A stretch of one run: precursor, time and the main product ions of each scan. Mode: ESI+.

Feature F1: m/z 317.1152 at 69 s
98.9762;37 150.1359;19 156.1471;19 214.9533;26 246.2301;21 256.2622;37 256.9652;205 264.2391;71 274.9734;104 281.2558;52 282.2495;200 292.9919;20 300.2619;181 317.1143;999

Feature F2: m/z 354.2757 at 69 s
88.1128;999 103.0783;36 119.0871;23 125.1267;24 135.1159;25 175.1327;28 267.1727;35 322.2414;118 337.1769;137 337.1985;39 337.2153;26 337.2823;117 354.2724;639

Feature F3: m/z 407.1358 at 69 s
135.1159;28 175.0127;97 295.0251;210 347.1513;342 351.0894;999 375.2109;142 389.3007;434

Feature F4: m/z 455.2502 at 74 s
59.0623;544 89.0675;32 119.0858;451 319.2607;45 337.2061;46 349.2435;47 377.3438;73 391.3542;50 395.2151;67 395.2881;67 395.3513;141 401.3384;322 419.3505;377 455.2459;999

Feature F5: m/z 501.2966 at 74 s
59.0625;421 102.1275;22 104.9978;27 161.1329;15 367.2611;22 391.2844;17 405.2935;18 419.1810;125 456.2403;31 465.3744;78 483.3692;38 499.6738;19 499.6958;19 501.2947;999

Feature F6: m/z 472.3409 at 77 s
119.0844;245 120.0916;85 133.0660;96 263.1314;51 319.2620;57 377.3376;154 391.3627;196 395.3526;271 401.3383;170 419.3491;97 437.3567;112 455.2442;395 455.3732;454 472.3411;999

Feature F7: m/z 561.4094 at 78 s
104.1067;32 337.2328;31 339.0402;20 395.1020;85 451.1656;289 501.2218;59 501.2976;31 501.3482;21 502.2265;141 502.2627;21 542.3200;17 543.4026;65 559.4918;22 561.4120;999

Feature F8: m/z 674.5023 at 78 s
89.0617;15 133.0857;74 177.1114;43 265.1637;15 459.2814;20 503.3013;100 511.1619;16 533.2673;21 571.1894;41 614.1804;17 614.2626;69 657.3427;18 657.4873;156 674.5049;999

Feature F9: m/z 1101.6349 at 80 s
104.1068;6 483.2481;12 499.2259;12 523.2195;16 542.3209;46 558.2959;136 582.2953;135 1061.6444;17 1101.6285;999

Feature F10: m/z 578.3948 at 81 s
104.1076;24 184.0728;185 451.1657;37 502.3290;65 520.3382;999 561.2645;27 578.3882;114

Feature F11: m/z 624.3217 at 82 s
104.1076;249 105.1100;37 461.2032;305 483.2485;520 503.1884;144 507.2448;41 521.2192;42 542.3218;999 564.2401;40 564.3035;194 566.3231;121 622.4193;29 624.3226;853

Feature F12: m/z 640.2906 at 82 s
203.0090;54 262.0801;73 360.0565;20 477.1729;39 483.2475;48 499.2173;33 507.2506;74 524.2465;24 537.1922;460 542.3243;103 558.2940;306 580.2695;100 582.2999;51 640.2911;999

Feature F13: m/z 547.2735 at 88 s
59.0629;78 104.1067;66 119.0845;285 124.9982;44 133.0854;35 184.0725;917 185.0765;236 292.2322;35 404.2349;36 427.1550;34 486.2076;37 529.3474;202 530.3782;202 547.2727;999

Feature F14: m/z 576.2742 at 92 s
88.1133;70 104.1082;36 146.9819;85 184.0710;82 313.2697;81 322.2526;24 455.1945;28 459.2487;498 473.1945;35 496.4153;29 516.2435;99 517.3040;34 518.3250;999 558.3502;23

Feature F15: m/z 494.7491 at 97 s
123.1148;105 133.0835;109 183.0399;192 184.0730;999 229.0037;322 327.2007;513 374.9386;366 375.1799;615 375.1873;183 435.1698;444 449.1983;200 450.1994;100 459.3941;811 477.4054;103

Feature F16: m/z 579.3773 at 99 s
104.1070;45 119.0911;19 279.1110;19 301.1431;114 433.1472;17 460.2400;32 479.3341;41 496.3407;115 519.3337;61 520.2649;27 549.1584;27 561.2785;17 561.3320;17 579.3749;999

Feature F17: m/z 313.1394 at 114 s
65.0400;20 91.0539;780 121.0259;41 149.0223;999 151.1471;23 155.0470;21 205.0858;189 220.1231;275 235.1491;205 239.0723;32 253.2135;27 268.2615;24

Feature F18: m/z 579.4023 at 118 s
59.0663;26 88.1119;133 89.1141;29 133.0883;41 301.1407;535 355.2169;40 436.1747;29 458.2105;39 519.2232;28 519.3235;28 534.2929;42 561.4905;82 577.5755;29 579.3983;999

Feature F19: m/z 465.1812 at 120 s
89.0640;59 113.0036;66 117.0112;48 133.0848;40 147.0209;77 195.0395;89 213.0515;244 235.1443;67 259.0122;608 283.1750;196 331.1321;33 409.1180;102 448.3590;49 465.1790;999

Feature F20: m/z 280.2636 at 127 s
121.0284;44 122.0323;53 149.0227;839 150.0261;999 205.0860;53 206.0882;139 245.2251;33 263.2368;78 280.2625;133

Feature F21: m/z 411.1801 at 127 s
105.0701;45 133.0641;999 135.0791;43 215.1033;23 243.1023;24 277.1034;79 296.1831;72 369.1307;24 393.1751;29 411.1794;776

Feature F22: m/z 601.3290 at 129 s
69.0470;8 71.0614;229 167.1081;26 345.2131;19 455.2564;11 460.2583;22 533.2841;59 541.3120;59 583.4716;49 599.3802;25 601.3307;999

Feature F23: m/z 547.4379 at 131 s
59.0626;239 119.0852;286 133.0651;80 146.9808;191 263.1262;70 342.3074;179 397.2024;88 411.1812;79 433.3340;95 487.2791;110 488.2827;716 529.4300;103 531.2756;999 547.4332;616

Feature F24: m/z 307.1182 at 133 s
55.0566;50 83.0492;118 105.0672;60 111.0430;126 133.0643;856 133.1095;45 135.0773;90 149.0247;53 157.0462;37 191.1781;54 215.1048;64 251.0426;46 261.1073;47 307.1155;999

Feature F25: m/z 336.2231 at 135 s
223.1008;21 295.1167;36 295.1929;999 313.2043;540 331.2129;79

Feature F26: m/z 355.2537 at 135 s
245.2254;32 263.2372;35 295.1942;999 313.2055;446 331.2155;59 337.2747;35

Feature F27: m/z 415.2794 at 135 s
119.0856;48 295.1946;999 313.2050;484 331.2148;67 355.2166;104 355.2521;67 373.2243;40 373.2643;27 415.2814;203

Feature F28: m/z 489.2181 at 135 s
147.0192;184 175.0156;33 241.0671;53 321.0285;470 377.0905;999 429.1333;45 429.2623;30 432.0971;45 433.1542;305 445.3593;30 446.2762;34 471.3293;31 471.4224;142 489.2167;876

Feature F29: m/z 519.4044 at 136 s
146.9847;15 239.1609;44 296.1723;17 313.2906;21 314.2772;18 377.2711;14 459.2031;84 459.2411;34 460.2511;117 475.3763;37 483.4016;26 484.3822;15 501.3936;70 519.4007;999

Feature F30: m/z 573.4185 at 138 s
146.9809;17 279.2302;16 301.2049;14 311.2930;14 341.3041;52 453.1833;239 471.1957;110 513.2459;37 513.2924;26 513.3204;40 531.3373;26 546.3892;23 555.4372;86 573.4246;999

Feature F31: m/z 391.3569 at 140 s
57.0712;31 59.0616;33 67.0568;25 81.0706;24 95.0881;27 121.0273;28 149.0228;999 167.0325;130 235.1514;23 237.1633;73 279.1601;33 331.1466;154 332.1492;44 391.3562;561

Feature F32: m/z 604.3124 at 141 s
74.0970;58 104.1073;40 146.9802;75 341.3036;34 341.3158;31 443.2458;26 487.2811;565 501.2032;25 531.2750;32 546.3525;960 586.4333;20 602.3588;34 604.3122;999

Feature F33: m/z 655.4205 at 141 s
184.0715;39 285.1254;16 301.1402;36 301.2097;17 377.2715;43 524.3800;22 595.1447;16 595.1826;31 595.3117;62 595.3737;8 596.3383;8 637.3013;39 638.4536;16 655.4232;999

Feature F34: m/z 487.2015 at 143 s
146.9821;33 219.0537;129 307.2404;26 329.2249;27 341.3077;56 343.2546;9 353.1355;48 353.1538;9 367.2855;35 385.2706;10 427.1752;20 427.2825;15 485.6683;16 487.2024;999

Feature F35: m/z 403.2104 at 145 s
147.1136;7 185.0805;15 191.1779;7 284.2674;39 321.2113;200 333.2769;15 339.2216;66 343.2005;50 343.2183;10 361.1979;31 361.2112;5 386.3390;21 403.2141;999

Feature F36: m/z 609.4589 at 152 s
71.0737;8 86.0971;152 104.1074;7 184.0735;18 198.0883;12 327.2279;56 489.3241;9 524.3717;26 538.3886;74 556.4545;5 591.4603;6 609.4620;999

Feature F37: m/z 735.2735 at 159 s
184.0719;7 547.1119;11 659.2845;21 660.2985;6 675.2576;10 705.2747;13 732.9106;7 735.2751;999

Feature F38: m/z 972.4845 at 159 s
581.2444;123 637.3081;999 638.3115;195 654.3349;273 655.3373;49 972.4868;193

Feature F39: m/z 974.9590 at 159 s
581.2457;138 582.2489;21 637.3071;999 638.3109;218 654.3323;147 655.3356;29 659.2899;703 660.2928;112 966.4506;36 966.9548;26 974.9592;641

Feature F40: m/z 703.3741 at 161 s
184.0732;49 643.3148;999 661.3245;862 662.2982;595 703.3705;94

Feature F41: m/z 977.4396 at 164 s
393.0888;25 525.1797;57 581.2418;96 637.3055;30 659.2867;999 659.7870;31 660.2893;167 977.4359;674

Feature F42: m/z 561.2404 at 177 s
502.2993;33 505.1726;7 525.4708;5 543.4775;16 561.2389;999

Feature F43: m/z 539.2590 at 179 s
104.1080;23 107.0494;37 131.0469;36 147.0812;24 159.0801;402 175.0148;117 184.0732;114 185.0756;25 231.0774;125 253.1228;60 483.1919;138 521.3853;82 522.4239;34 539.2568;999

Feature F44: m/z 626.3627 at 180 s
88.0718;5 88.0814;9 88.1123;239 433.3619;8 433.3771;34 539.2561;24 568.3757;9 573.4001;18 609.3980;43 609.4286;14 626.3608;999

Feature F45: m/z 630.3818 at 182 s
83.0844;14 100.1121;206 119.0845;160 133.0647;30 235.1489;19 263.1282;44 307.1163;27 397.2040;84 411.1825;33 531.2764;589 630.3814;999

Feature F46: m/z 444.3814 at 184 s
59.0617;528 88.1128;34 310.2146;38 311.2904;38 311.2974;98 323.2221;83 324.2304;173 337.1812;27 342.2418;134 347.3153;40 363.2905;28 384.2489;28 427.3772;30 444.3774;999

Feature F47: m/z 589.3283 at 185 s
59.0619;435 589.3268;999

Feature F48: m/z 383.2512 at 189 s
301.1414;44 323.2256;999 341.2356;470 359.2472;62 383.2547;281

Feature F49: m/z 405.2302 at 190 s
67.0539;24 123.1185;22 137.1319;24 263.2729;32 321.2778;28 323.2261;480 327.2870;67 341.2369;176 345.2164;84 345.2990;30 363.2155;32 364.2498;23 387.3273;21 405.2278;999

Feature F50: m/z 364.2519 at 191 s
57.0706;58 85.1003;26 124.1214;29 253.2537;31 254.2564;61 255.2585;178 273.2683;27 323.2260;999 327.2899;80 328.2929;77 329.2962;858 341.2385;454 347.3062;601 359.2465;69

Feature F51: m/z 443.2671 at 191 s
309.2108;175 323.2271;999 327.2228;76 341.2374;437 359.2494;52 383.2472;99 383.2831;61 401.2940;28 443.2704;184

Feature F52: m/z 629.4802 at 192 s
165.0916;9 195.0997;5 199.0217;19 431.3918;9 453.3672;31 453.3831;5 552.2070;9 569.2264;7 569.3738;16 569.3986;9 571.3675;7 611.4843;7 629.4824;999

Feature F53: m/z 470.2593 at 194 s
309.2475;54 327.2583;27 327.2900;44 389.3820;23 407.3899;28 410.3309;24 411.2592;21 417.3730;100 435.2890;23 435.3826;109 453.2234;23 453.3040;18 453.3936;50 470.2590;999

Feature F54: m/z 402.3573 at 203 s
71.0876;10 81.0743;21 88.1174;22 113.0572;9 127.1114;13 174.1464;130 179.1006;35 269.2450;109 283.2631;269 301.1380;77 311.2963;31 340.3601;96 367.3272;88 402.3582;999

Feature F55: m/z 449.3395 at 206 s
59.0613;993 99.0297;47 213.1823;46 417.3410;129 431.3506;66 431.3857;66 449.3413;999

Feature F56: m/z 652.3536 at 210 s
88.0745;8 88.0832;5 88.1125;224 133.0899;13 309.2813;20 530.7904;13 570.2399;41 575.4664;20 592.2612;7 592.3127;21 592.3659;58 634.5208;21 635.3672;7 652.3539;999

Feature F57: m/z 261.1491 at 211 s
56.9670;87 98.9760;999 99.9793;333 116.9883;218 140.0022;362 141.0061;383 158.0144;144 159.0314;373 160.0004;73 160.0363;400 177.0442;115 177.0766;76 187.0021;157 201.0624;163

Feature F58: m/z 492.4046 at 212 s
86.0995;30 100.1111;31 101.1157;40 102.1281;999 125.0004;55 163.0123;40 251.0472;242 307.1081;259 323.1092;33 363.1742;460 419.2349;471 433.2676;93 475.2972;804 492.4064;632

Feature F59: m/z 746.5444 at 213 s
89.0585;9 133.0636;18 133.0873;8 177.0907;185 184.0728;22 356.3589;11 547.3112;22 547.3295;22 627.2672;11 686.4107;7 686.8231;11 729.3226;11 744.2069;15 746.5435;999

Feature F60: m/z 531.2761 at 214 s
119.0849;498 133.0635;143 235.1458;33 243.1017;34 307.1189;31 397.1990;84 411.1792;63 531.2732;999

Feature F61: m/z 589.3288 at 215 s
59.0621;238 59.0855;8 119.0898;15 149.1306;5 486.9001;7 529.2303;22 529.8279;10 571.3952;10 571.4720;35 587.4415;8 589.3264;999

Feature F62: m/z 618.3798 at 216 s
88.0743;22 88.1121;411 119.0858;14 397.2062;11 441.3250;10 455.3435;14 531.2768;73 536.9465;10 558.7909;10 618.3802;999

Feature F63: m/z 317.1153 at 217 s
98.9742;97 119.0842;46 128.9529;36 196.9537;80 214.9577;65 232.9621;33 256.9418;40 256.9642;999 257.0054;40 274.9737;291 292.9882;49 299.1552;92 300.1642;31 317.1156;828

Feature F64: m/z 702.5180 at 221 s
133.0626;33 177.0903;210 184.0764;21 301.1366;10 424.3506;15 503.2838;58 617.3864;18 661.2897;19 702.5172;999

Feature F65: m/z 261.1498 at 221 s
98.9746;999 99.9788;304 140.0011;608 141.0055;280 158.9986;140 159.0322;175 160.0354;158 160.0409;70 177.0426;74 200.0567;138 201.0637;158 219.0965;123

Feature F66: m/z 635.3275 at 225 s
163.1100;37 219.1744;80 223.0511;18 241.1924;12 271.2051;24 279.1146;38 361.0954;30 411.0776;20 417.1555;15 467.1389;117 523.2040;173 579.2667;267 618.3963;13 635.3288;999

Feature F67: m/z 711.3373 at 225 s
59.0612;97 59.0869;6 184.0710;16 321.2368;14 353.1921;7 413.2649;8 651.2446;41 651.3637;81 711.3364;999

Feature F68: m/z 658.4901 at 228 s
89.0605;10 133.0642;34 133.0819;7 177.0905;324 219.1774;7 459.2681;48 598.4232;82 598.4666;9 598.8620;12 616.4233;30 640.8094;12 641.4557;24 656.3433;27 658.4906;999

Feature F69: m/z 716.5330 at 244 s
133.0633;14 149.0316;16 177.0908;199 197.2282;9 221.1174;7 326.3387;6 391.2869;26 482.2607;14 503.2808;39 656.3127;12 674.3741;17 716.5306;999

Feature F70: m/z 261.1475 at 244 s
98.9754;999 99.9787;311 116.9190;132 116.9865;33 139.9995;389 141.0029;176 149.0218;37 159.0012;77 159.0300;503 159.9957;77 160.0353;270 201.0586;86 243.2072;48 244.1203;238

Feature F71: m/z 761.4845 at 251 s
179.1056;44 184.0727;37 219.1739;973 688.3961;34 744.4589;94 761.4877;999

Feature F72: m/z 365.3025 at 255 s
88.1123;170 179.1800;25 185.0473;50 203.0536;179 220.9678;19 320.2909;11 347.3370;12 365.3032;999

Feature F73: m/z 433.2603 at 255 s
263.0526;24 351.2546;72 369.2679;28 373.0492;28 387.2766;38 392.2920;38 397.3172;19 398.3728;19 415.3844;20 416.2045;20 416.2218;20 416.2549;79 416.3456;39 433.2612;999

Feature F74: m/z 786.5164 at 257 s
59.0619;60 184.0728;166 185.0718;5 219.1769;13 617.3137;7 645.4817;7 784.0097;8 784.0754;24 786.5186;999

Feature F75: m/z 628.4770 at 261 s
104.1065;19 133.0639;34 177.0904;389 301.1442;12 355.0694;11 415.2329;82 423.3817;15 453.3568;11 485.3429;12 569.3572;244 611.3671;10 611.4283;88 611.4894;21 628.4781;999

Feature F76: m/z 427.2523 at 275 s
164.9841;140 178.9997;312 180.9797;67 194.9947;118 197.0080;25 247.0630;97 261.0783;44 262.9824;21 263.0567;29 265.0738;25 329.1441;23 344.9861;24 392.3582;20 427.2517;999

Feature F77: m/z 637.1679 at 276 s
164.9528;21 182.9638;21 192.9580;32 315.0593;36 328.9764;51 417.0804;38 469.1154;28 479.0829;120 525.1835;50 581.1064;999 581.2445;181 620.2955;22 621.3030;28 637.1695;694

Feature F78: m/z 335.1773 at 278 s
57.0759;99 149.0226;108 159.0864;86 193.0389;76 213.1595;129 215.1461;130 223.0522;186 227.0793;62 243.1741;308 256.9648;218 271.2053;314 279.1176;281 283.1429;69 335.1750;999

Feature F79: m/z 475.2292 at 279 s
147.0197;83 148.0227;46 149.0248;47 251.0475;40 306.1394;44 361.0947;37 362.1973;38 363.1033;99 363.1704;58 417.1598;67 418.1620;378 419.1637;999 419.2384;58 475.2271;621

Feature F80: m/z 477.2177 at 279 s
159.0805;36 213.1629;33 215.1431;121 223.0511;127 243.1729;37 271.2052;161 279.1141;230 305.0341;140 335.1761;437 361.0957;323 379.1070;25 417.1582;999 435.1697;37 477.2168;35

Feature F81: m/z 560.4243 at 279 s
88.1126;340 223.0555;11 397.2951;39 413.2930;11 417.1538;7 417.2489;7 542.4560;12 560.4221;999

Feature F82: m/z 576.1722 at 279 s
88.1137;35 279.2319;114 299.0228;78 315.0562;56 441.0205;34 463.0512;325 479.0787;999 481.0643;39 497.0847;91 520.1075;660 541.4619;86 559.3745;59 559.4729;259 576.1691;791

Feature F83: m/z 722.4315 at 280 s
100.1120;14 102.1282;237 279.1127;9 335.1761;11 433.1578;10 453.1235;9 509.1838;33 565.2458;32 621.3090;431 622.3215;9 623.3188;21 722.4282;999

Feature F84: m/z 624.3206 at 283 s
223.0515;21 224.0548;21 280.1179;22 281.1208;19 337.1836;19 435.1596;21 455.1287;35 456.1311;35 510.1886;22 511.1910;73 512.1939;143 567.2542;34 568.2571;115 624.3198;999

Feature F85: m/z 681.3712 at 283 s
215.1431;57 223.0518;100 241.1949;31 271.2060;151 279.1149;160 335.1778;245 397.0607;38 453.1230;228 509.1848;604 565.2476;678 619.3123;38 621.3096;999 622.3388;44 681.3710;57

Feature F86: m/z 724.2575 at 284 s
102.1279;148 103.1309;49 184.0726;72 510.1869;35 511.1896;35 567.2531;27 621.3067;44 622.3120;193 623.3162;537 667.2021;45 683.2321;999 724.2594;300

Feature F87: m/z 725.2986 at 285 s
184.0720;21 623.3179;32 624.3190;70 643.2921;999 683.2321;21 684.2360;218 725.2943;390

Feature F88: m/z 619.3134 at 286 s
142.0780;115 159.0840;61 205.0396;415 216.1462;142 223.0515;999 224.0552;217 244.1808;75 279.1185;242 297.1270;250 542.9271;337 565.2514;803

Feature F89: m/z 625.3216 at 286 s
215.1436;33 223.0521;120 271.2059;65 279.1152;101 335.1773;63 397.0606;45 433.1554;64 453.1241;157 509.1877;428 512.1954;39 513.1999;43 565.2498;999 621.3119;89 625.3233;452

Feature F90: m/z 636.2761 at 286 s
215.1421;92 223.0545;164 241.0618;87 271.2072;93 279.1152;176 397.0635;200 453.1218;388 453.1414;80 509.1875;999 619.2885;93 621.3135;383

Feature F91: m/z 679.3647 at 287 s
59.0629;156 335.1765;7 453.1218;11 509.1867;36 565.2485;27 621.3110;161 677.1733;8 679.3651;999

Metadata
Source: Homo sapiens
Preparation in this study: Serum lipid extraction.
This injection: clinical group: secondary progressive multiple sclerosis; method: LC-QTOF positive mode; material: serum
Title: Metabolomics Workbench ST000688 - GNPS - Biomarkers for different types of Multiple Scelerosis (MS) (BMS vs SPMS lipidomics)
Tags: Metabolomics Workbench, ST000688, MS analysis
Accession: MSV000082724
